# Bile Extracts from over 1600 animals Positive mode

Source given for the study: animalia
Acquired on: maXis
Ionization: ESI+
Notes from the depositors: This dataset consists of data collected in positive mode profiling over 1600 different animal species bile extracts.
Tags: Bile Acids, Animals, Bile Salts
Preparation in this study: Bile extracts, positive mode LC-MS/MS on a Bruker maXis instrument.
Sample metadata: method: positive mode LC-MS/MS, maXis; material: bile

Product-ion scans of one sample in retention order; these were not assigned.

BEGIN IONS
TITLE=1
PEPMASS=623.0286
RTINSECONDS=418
289.943 110
331.954 170
351.958 132
393.968 309
413.976 215
415.972 177
455.993 210
475.999 259
477.982 517
478.993 95
540.001 831
541.014 146
558.014 404
623.031 999
END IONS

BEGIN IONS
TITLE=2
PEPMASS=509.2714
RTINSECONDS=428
135.007 83
310.952 51
453.219 139
454.214 91
494.243 45
509.277 999
END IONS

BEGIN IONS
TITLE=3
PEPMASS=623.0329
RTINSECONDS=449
287.939 113
331.948 114
333.949 90
351.963 99
393.970 262
413.981 124
415.970 197
455.989 210
475.991 391
477.987 628
540.005 999
541.013 175
558.015 377
623.031 924
END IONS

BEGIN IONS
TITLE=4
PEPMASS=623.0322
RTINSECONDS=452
269.941 81
289.943 80
331.954 148
351.956 75
393.970 156
413.974 200
415.974 145
455.983 245
476.000 214
477.985 333
540.009 999
541.008 93
558.010 278
623.027 961
END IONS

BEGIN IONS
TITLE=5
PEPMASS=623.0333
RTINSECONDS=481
289.943 94
331.954 120
351.953 105
353.953 96
393.968 187
413.981 117
415.977 127
455.986 223
475.991 158
477.990 380
539.903 88
540.007 999
558.016 288
623.032 861
END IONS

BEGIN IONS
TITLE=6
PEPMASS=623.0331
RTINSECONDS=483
289.952 92
329.952 93
331.957 177
351.954 108
393.968 328
413.970 184
415.961 146
455.987 233
475.993 198
477.990 333
540.008 999
558.006 318
559.035 92
623.033 924
END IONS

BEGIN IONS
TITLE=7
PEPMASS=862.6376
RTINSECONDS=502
135.003 64
184.078 71
200.956 46
226.949 62
252.249 47
264.268 999
265.275 179
270.979 43
282.279 157
283.279 47
502.505 49
503.503 50
520.502 149
521.504 98
END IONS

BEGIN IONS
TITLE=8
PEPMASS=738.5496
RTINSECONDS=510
134.007 23
134.997 53
158.962 59
184.074 999
185.077 125
200.954 64
216.925 36
226.951 76
735.526 22
738.549 550
END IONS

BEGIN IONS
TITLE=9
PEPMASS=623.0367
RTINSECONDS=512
226.946 141
289.942 108
331.955 210
393.963 259
413.970 187
415.970 290
455.979 225
457.985 131
475.994 433
477.988 580
540.011 999
540.995 116
558.001 323
623.028 845
END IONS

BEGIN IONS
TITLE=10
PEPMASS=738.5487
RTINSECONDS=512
133.098 24
135.005 69
158.950 33
184.073 999
185.074 157
186.084 48
200.963 44
216.926 34
226.955 76
232.915 49
270.977 84
313.273 28
326.888 27
738.556 368
END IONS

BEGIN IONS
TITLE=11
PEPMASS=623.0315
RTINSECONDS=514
216.926 169
226.949 151
269.940 118
331.958 167
351.960 108
393.974 276
415.966 143
455.991 290
475.997 263
477.988 490
540.000 999
541.001 160
558.011 319
623.035 892
END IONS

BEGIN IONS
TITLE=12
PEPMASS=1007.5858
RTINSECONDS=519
146.983 51
226.953 64
323.160 44
352.921 43
362.926 53
514.967 43
581.233 44
588.825 47
937.557 55
939.598 999
940.422 71
940.601 548
941.593 169
942.624 59
END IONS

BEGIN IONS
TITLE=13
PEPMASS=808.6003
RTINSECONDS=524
146.957 107
146.982 527
184.073 999
200.953 239
216.925 118
226.953 117
244.981 120
336.914 116
624.566 279
625.524 190
625.570 110
748.552 141
750.575 121
808.593 114
END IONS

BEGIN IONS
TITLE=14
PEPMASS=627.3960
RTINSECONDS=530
158.966 129
200.949 191
206.885 63
216.923 332
218.920 132
226.873 59
226.950 475
242.822 59
296.906 67
527.315 90
542.294 63
546.212 67
571.328 181
627.404 999
END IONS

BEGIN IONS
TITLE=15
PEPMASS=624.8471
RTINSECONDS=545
158.965 121
200.955 57
216.919 184
218.916 94
226.953 245
393.972 85
415.955 40
475.968 41
475.994 38
477.977 65
540.000 174
621.956 183
622.028 999
623.031 207
END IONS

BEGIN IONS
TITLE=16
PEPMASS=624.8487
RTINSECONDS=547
158.964 76
216.920 185
218.919 48
226.954 181
331.958 43
393.970 42
455.988 52
475.965 51
477.981 99
540.006 273
558.001 55
621.841 55
622.028 999
623.029 188
END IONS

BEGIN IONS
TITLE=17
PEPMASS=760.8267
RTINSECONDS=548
135.002 53
158.963 88
184.073 999
185.075 46
200.953 69
216.888 29
216.923 157
218.919 49
226.952 405
352.900 48
354.899 23
362.917 30
420.882 33
421.236 27
END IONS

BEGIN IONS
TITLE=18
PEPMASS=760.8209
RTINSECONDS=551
120.004 38
158.962 184
184.073 999
185.076 49
200.955 103
216.924 267
218.921 29
226.954 455
294.936 51
336.927 31
352.884 98
354.891 43
362.915 26
421.233 37
END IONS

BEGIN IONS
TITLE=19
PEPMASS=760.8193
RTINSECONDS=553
134.997 65
158.964 286
184.074 673
185.073 72
200.947 118
216.923 608
218.923 167
226.950 999
227.953 52
284.916 51
294.939 130
352.884 152
354.895 63
420.873 69
END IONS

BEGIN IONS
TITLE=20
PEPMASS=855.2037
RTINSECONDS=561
135.005 94
158.964 194
200.951 186
216.902 106
218.919 85
226.920 89
226.947 443
252.964 67
270.977 102
310.929 114
336.928 90
378.913 60
485.342 65
855.202 999
END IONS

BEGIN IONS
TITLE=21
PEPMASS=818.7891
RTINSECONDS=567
135.001 170
146.987 86
158.941 99
158.961 202
200.951 198
206.901 87
216.924 724
218.927 219
226.951 999
244.981 88
270.973 119
352.896 109
354.889 116
404.933 83
END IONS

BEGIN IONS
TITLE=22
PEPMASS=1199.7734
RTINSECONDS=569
216.921 15
219.152 11
226.951 23
362.916 14
392.883 11
658.944 12
921.571 15
921.622 16
926.692 10
927.649 10
1197.618 17
1197.763 124
1199.771 999
END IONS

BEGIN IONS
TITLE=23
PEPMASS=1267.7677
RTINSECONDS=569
226.936 54
792.783 55
1198.782 77
1199.785 999
1200.559 70
1200.779 781
1201.649 55
1201.792 347
1202.804 107
1203.770 55
END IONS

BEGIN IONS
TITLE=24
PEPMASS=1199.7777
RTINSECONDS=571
226.949 27
420.851 9
588.721 9
620.242 9
921.590 15
1197.704 21
1197.747 23
1199.778 999
END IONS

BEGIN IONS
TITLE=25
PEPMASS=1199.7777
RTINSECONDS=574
135.004 67
158.965 76
216.932 67
226.952 379
270.974 73
294.939 113
352.894 86
362.933 111
388.854 106
556.861 80
672.632 125
673.626 74
1197.755 417
1199.790 999
END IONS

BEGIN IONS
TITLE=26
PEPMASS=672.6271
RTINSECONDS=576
135.004 83
158.967 79
200.948 367
208.888 44
216.928 151
218.923 41
226.946 237
252.165 43
284.922 42
284.970 43
312.299 60
343.233 44
470.805 43
672.624 999
END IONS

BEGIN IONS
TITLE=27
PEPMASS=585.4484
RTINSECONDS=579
107.968 105
134.020 67
135.004 178
158.967 102
184.888 85
191.975 64
200.944 144
226.957 134
333.168 123
420.891 58
511.390 65
529.392 60
558.005 71
585.447 999
END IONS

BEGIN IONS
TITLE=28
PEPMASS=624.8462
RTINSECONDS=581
99.998 62
158.963 207
216.888 73
216.925 421
218.921 133
226.949 433
227.936 46
274.943 43
393.979 96
455.987 47
477.974 48
540.010 135
622.025 999
623.020 194
END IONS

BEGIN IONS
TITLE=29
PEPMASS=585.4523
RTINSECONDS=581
134.998 112
158.918 52
158.961 67
200.950 173
216.928 97
226.908 51
226.956 170
257.156 69
280.957 55
314.996 60
529.385 95
583.446 60
585.450 999
END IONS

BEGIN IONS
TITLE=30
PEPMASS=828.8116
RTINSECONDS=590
158.967 152
166.095 70
200.950 92
216.920 412
217.907 63
218.921 112
226.950 999
228.960 65
294.938 129
352.813 64
352.895 326
354.898 89
362.926 146
420.887 149
END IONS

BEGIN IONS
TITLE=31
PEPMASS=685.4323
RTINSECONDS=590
685.433 999
END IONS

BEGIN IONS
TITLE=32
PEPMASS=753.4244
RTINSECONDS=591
158.965 62
206.900 23
216.924 125
218.883 25
218.920 48
226.956 201
352.860 34
352.890 26
421.229 30
551.316 29
685.433 999
686.291 37
686.437 567
687.447 149
END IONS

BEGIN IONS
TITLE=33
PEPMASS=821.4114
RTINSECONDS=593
158.964 42
216.920 74
218.919 33
226.897 22
226.949 89
270.978 26
321.134 23
352.894 35
420.881 25
685.304 100
685.434 999
686.291 36
686.435 481
687.442 107
END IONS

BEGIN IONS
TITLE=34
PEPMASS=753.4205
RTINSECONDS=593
158.964 46
216.920 185
218.920 57
226.890 34
226.949 150
439.202 30
551.338 30
607.387 30
685.285 74
685.430 999
686.434 398
687.416 100
687.460 85
688.443 38
END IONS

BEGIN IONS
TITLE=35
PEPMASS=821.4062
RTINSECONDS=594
158.966 67
216.921 172
218.917 52
226.924 60
226.952 193
421.224 48
685.301 56
685.432 999
686.314 32
686.361 109
686.435 448
687.436 90
703.431 32
704.451 30
END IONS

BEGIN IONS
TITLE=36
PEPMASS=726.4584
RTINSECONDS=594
685.431 999
686.435 454
687.441 111
END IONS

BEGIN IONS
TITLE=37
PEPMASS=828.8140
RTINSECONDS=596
158.965 207
200.943 138
216.921 625
218.916 161
226.949 999
284.910 91
294.946 103
352.899 294
354.885 155
362.925 111
420.885 276
421.221 127
430.907 77
825.665 78
END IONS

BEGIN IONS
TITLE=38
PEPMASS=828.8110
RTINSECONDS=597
158.964 107
200.952 63
216.923 280
218.920 142
226.951 999
227.955 71
294.932 77
352.853 122
352.896 159
354.894 86
362.886 67
362.924 106
420.882 117
430.906 78
END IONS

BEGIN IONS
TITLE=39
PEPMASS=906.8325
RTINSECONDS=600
135.008 57
158.962 124
216.925 139
226.896 64
226.951 999
270.987 46
294.942 67
342.817 47
362.924 433
421.238 47
430.912 250
498.911 95
566.877 63
840.648 47
END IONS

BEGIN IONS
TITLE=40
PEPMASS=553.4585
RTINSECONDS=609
158.966 189
203.045 68
216.921 174
226.948 340
321.131 58
349.235 56
351.004 65
421.226 75
550.626 64
551.246 53
551.629 77
553.453 999
END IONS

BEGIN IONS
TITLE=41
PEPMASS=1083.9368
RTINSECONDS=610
158.961 45
200.955 45
226.953 142
270.975 74
336.924 59
404.919 42
406.946 52
421.223 129
474.943 35
540.880 41
553.456 999
554.463 410
555.461 63
608.872 66
END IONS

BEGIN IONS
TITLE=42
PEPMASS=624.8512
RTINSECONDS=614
135.004 58
158.965 404
176.065 76
216.919 374
218.917 120
226.950 526
227.965 56
352.896 80
415.978 48
421.238 86
477.997 55
540.016 144
622.030 999
623.025 253
END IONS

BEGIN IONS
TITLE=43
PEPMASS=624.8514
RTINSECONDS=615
158.964 432
200.933 91
200.955 84
216.923 469
218.926 133
226.953 703
415.985 83
421.223 92
477.993 79
540.012 208
558.012 81
621.912 78
622.031 999
623.025 135
END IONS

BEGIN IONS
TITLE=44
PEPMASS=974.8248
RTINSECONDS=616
135.001 148
158.961 94
159.968 80
216.920 98
226.952 999
227.957 107
270.986 69
294.933 215
352.894 103
362.930 566
430.909 676
472.896 70
498.907 120
566.888 109
END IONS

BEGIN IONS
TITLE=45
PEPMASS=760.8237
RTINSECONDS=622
135.000 47
158.962 213
184.074 116
200.954 104
216.921 510
218.908 100
226.949 999
228.952 51
284.901 78
294.936 55
352.886 153
362.929 46
420.881 52
488.866 50
END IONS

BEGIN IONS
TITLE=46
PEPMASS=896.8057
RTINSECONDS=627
158.951 141
216.920 364
218.915 111
226.912 135
226.952 999
270.982 144
294.942 112
352.897 266
354.894 107
362.922 208
420.894 360
421.225 85
422.863 93
430.914 149
END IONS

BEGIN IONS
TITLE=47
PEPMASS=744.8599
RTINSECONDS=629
135.002 181
158.965 143
200.913 120
200.953 999
202.977 102
216.922 87
226.952 358
268.955 121
270.976 534
336.925 267
372.897 78
384.853 79
406.964 85
678.613 112
END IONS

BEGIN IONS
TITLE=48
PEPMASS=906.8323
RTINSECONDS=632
158.967 80
216.927 47
226.951 999
227.951 59
294.941 142
298.024 40
362.924 276
364.931 33
430.912 236
431.907 49
432.924 44
498.901 77
566.847 30
836.675 107
END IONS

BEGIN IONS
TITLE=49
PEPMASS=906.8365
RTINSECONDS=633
158.962 119
226.901 64
226.952 999
270.979 62
294.940 155
298.017 48
362.860 45
362.929 347
363.935 56
430.914 278
431.873 45
498.910 80
566.885 38
836.676 48
END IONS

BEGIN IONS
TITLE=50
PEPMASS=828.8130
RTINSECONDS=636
134.982 80
135.998 78
158.965 151
216.919 303
218.902 112
218.919 151
226.950 999
270.969 139
294.940 92
352.897 388
354.896 139
362.922 134
420.888 151
430.913 94
END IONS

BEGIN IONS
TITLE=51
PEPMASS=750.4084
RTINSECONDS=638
135.003 77
158.966 54
216.925 76
226.951 290
270.977 162
362.923 45
709.211 42
709.381 999
710.386 470
711.259 82
711.380 472
712.352 100
712.389 165
750.416 49
END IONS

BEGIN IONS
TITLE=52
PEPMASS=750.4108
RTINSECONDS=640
135.004 78
158.963 34
216.920 39
226.948 144
270.975 92
421.234 34
709.169 46
709.378 999
710.278 44
710.374 370
711.260 70
711.381 431
712.296 33
712.394 117
END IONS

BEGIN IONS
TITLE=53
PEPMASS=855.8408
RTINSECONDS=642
158.962 194
176.070 191
200.953 159
226.954 999
243.940 151
270.974 98
307.905 80
311.002 143
311.936 98
362.920 230
363.916 87
421.236 135
437.192 87
447.906 75
END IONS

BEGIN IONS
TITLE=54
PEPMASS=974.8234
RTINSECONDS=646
135.005 73
158.968 51
216.927 48
226.953 999
227.961 48
270.974 84
294.924 69
294.946 68
295.950 55
362.929 368
430.916 416
498.872 75
498.909 172
566.878 65
END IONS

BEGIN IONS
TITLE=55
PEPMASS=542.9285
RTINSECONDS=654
132.986 55
134.013 82
135.005 999
158.027 62
174.992 58
200.953 239
204.055 76
226.935 59
232.978 47
256.265 74
269.994 47
270.978 206
311.291 48
540.388 50
END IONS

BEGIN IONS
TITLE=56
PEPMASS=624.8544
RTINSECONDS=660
134.020 64
158.965 237
216.925 270
218.922 168
226.952 376
282.989 65
393.972 81
421.229 115
455.997 85
475.967 72
540.013 117
621.946 172
622.040 999
623.036 193
END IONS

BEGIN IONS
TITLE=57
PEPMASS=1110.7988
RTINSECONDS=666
134.999 183
158.962 136
226.952 839
294.920 127
294.939 161
362.923 369
430.913 999
498.736 78
498.906 463
566.874 146
634.876 240
702.846 121
770.841 131
838.863 78
END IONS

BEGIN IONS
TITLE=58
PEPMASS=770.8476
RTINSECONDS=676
158.964 154
216.925 22
226.952 999
227.956 46
294.937 105
362.923 143
363.930 25
430.862 25
430.918 43
END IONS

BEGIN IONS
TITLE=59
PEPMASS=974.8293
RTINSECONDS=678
158.960 108
226.891 43
226.953 999
227.957 74
270.006 39
294.938 118
362.923 479
363.919 66
430.869 119
430.919 465
431.910 41
498.900 118
566.879 112
702.879 44
END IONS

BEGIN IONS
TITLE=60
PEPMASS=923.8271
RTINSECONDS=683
158.968 112
176.066 246
200.955 116
226.951 999
243.927 105
270.964 128
294.909 122
294.933 116
308.892 104
312.034 155
362.919 189
447.895 86
447.984 118
448.928 106
END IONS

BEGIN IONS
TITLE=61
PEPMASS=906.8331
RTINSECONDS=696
158.966 126
167.059 32
226.951 999
227.959 44
270.981 28
294.941 128
355.075 29
359.022 32
362.925 312
363.925 36
364.927 35
430.913 174
463.181 29
498.906 89
END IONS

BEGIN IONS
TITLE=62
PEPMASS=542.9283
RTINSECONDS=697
132.994 86
134.022 81
135.004 999
136.002 88
158.967 78
184.978 57
200.955 353
202.957 60
204.991 83
209.158 62
270.014 56
270.938 59
270.983 195
472.249 57
END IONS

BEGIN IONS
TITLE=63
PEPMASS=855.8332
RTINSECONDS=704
158.967 100
175.038 107
176.070 112
200.953 87
226.951 999
243.943 175
244.973 102
255.982 84
270.972 89
311.016 155
312.038 143
315.005 87
379.900 96
430.915 88
END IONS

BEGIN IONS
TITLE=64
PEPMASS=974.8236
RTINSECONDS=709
162.051 33
226.953 999
227.952 28
230.012 30
294.936 135
362.853 59
362.927 540
363.934 40
430.842 32
430.913 458
431.909 59
498.881 120
566.889 109
634.883 66
END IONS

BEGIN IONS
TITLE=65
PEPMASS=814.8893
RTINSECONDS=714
135.003 152
158.966 183
200.953 188
226.953 556
268.962 90
269.982 81
270.931 91
270.977 999
271.983 84
336.927 94
338.966 115
362.913 87
406.942 123
474.952 94
END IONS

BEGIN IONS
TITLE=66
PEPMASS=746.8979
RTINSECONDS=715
132.992 122
134.016 121
135.003 501
158.963 110
200.952 536
226.922 64
226.952 607
268.966 64
269.992 219
270.978 999
336.926 129
338.915 62
338.981 82
375.063 67
END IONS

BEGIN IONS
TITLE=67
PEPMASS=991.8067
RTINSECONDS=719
158.963 94
226.954 999
243.945 194
270.974 102
294.930 98
308.950 81
312.035 92
314.015 88
314.994 109
362.924 168
379.931 123
406.952 87
430.914 239
447.902 126
END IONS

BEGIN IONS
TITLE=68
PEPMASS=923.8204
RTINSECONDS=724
135.001 102
158.962 195
216.925 102
226.952 999
243.935 255
311.004 89
311.914 126
312.036 91
314.999 92
362.919 337
379.924 105
430.915 120
447.903 176
448.957 83
END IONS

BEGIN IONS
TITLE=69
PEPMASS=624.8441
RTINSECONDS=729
135.001 51
158.963 231
200.951 231
216.923 253
218.918 70
226.951 223
292.931 48
415.970 59
477.985 57
540.008 181
557.963 54
558.024 60
622.027 999
623.035 164
END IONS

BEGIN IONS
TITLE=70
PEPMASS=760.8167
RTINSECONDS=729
147.979 46
158.947 126
158.968 78
184.073 832
200.957 229
216.921 359
218.922 94
226.951 999
227.953 55
284.913 67
294.939 93
352.904 98
362.921 109
420.891 69
END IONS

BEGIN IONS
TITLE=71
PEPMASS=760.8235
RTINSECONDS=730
125.002 26
146.979 34
158.963 129
184.025 35
184.073 999
185.073 95
200.953 86
216.922 208
226.953 305
294.944 25
352.898 44
353.905 28
420.886 49
574.445 32
END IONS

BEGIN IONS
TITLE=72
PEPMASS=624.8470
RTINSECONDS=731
158.965 228
200.948 144
216.922 177
218.916 97
226.918 57
226.951 325
294.939 77
415.976 74
477.990 58
540.011 121
558.019 87
621.884 63
622.022 999
623.028 301
END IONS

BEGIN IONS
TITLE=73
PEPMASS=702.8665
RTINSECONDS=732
158.965 286
184.074 35
226.952 999
227.948 33
228.955 27
291.905 26
294.937 80
362.927 125
430.917 47
END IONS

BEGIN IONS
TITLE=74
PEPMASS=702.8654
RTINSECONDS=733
158.965 216
226.952 999
227.954 45
294.937 40
362.926 119
430.911 52
END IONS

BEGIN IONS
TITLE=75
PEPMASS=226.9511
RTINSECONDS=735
135.985 57
162.991 999
164.000 101
164.989 348
174.990 49
189.118 73
END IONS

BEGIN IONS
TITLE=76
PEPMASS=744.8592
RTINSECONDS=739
158.961 91
184.052 29
184.071 39
200.900 55
200.952 999
202.952 34
226.950 193
268.942 39
270.955 38
336.923 319
362.926 71
378.899 30
404.919 133
472.901 63
END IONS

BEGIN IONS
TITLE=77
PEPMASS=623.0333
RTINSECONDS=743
269.941 91
331.952 160
393.969 221
395.969 89
413.974 141
415.959 140
455.984 158
475.986 262
477.986 404
478.971 71
540.007 999
541.006 128
558.013 308
623.027 917
END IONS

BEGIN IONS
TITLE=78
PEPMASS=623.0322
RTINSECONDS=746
289.939 102
291.940 88
331.953 101
351.959 95
393.967 288
413.972 148
415.972 175
455.993 212
475.995 286
477.990 426
540.007 999
541.010 130
558.021 293
623.035 989
END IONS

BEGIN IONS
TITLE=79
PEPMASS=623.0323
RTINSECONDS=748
289.938 94
331.952 122
351.959 69
393.968 212
413.972 151
415.970 128
455.987 168
475.995 225
477.988 341
478.985 72
540.006 999
541.008 129
558.017 292
623.033 939
END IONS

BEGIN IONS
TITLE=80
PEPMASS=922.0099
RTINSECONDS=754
172.957 28
266.885 28
282.886 40
299.122 30
301.144 119
308.762 29
355.127 29
374.851 30
503.689 29
622.022 35
683.068 36
816.508 29
831.594 29
922.014 999
END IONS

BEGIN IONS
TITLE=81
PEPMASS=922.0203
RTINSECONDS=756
276.914 33
301.133 131
477.976 32
500.038 32
502.024 35
597.207 34
613.713 35
622.023 62
623.067 36
679.283 43
695.602 35
789.979 50
805.062 32
922.012 999
END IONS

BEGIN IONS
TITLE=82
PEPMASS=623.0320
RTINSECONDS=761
290.926 56
331.952 111
351.960 104
393.970 217
395.968 64
413.976 142
415.973 142
455.990 183
475.996 253
477.989 395
540.009 999
541.010 123
558.022 329
623.033 917
END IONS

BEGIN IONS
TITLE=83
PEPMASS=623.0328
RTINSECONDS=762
289.942 81
331.954 126
351.957 85
393.973 214
413.976 170
415.974 147
455.987 198
457.985 73
475.994 236
477.990 432
540.006 999
541.009 166
558.017 383
623.031 913
END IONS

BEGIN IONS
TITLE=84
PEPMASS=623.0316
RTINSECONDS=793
289.942 92
331.955 137
351.961 92
393.972 278
413.976 162
415.970 111
455.989 277
457.981 72
475.993 232
477.988 383
540.006 999
541.008 117
558.019 354
623.033 922
END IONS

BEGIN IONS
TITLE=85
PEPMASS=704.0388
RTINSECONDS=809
602.024 145
603.025 59
643.872 72
644.004 999
645.006 149
697.916 55
END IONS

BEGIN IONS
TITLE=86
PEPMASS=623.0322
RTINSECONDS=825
289.944 79
331.952 123
351.961 112
393.969 205
413.973 130
415.974 116
455.988 197
457.985 65
475.994 228
477.989 359
540.004 999
541.012 116
558.017 319
623.030 907
END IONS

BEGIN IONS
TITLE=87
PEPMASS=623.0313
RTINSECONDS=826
289.946 60
331.951 93
351.958 92
393.971 224
413.976 163
415.974 127
455.988 198
457.985 72
475.992 262
477.990 375
540.008 999
541.012 124
558.017 322
623.032 922
END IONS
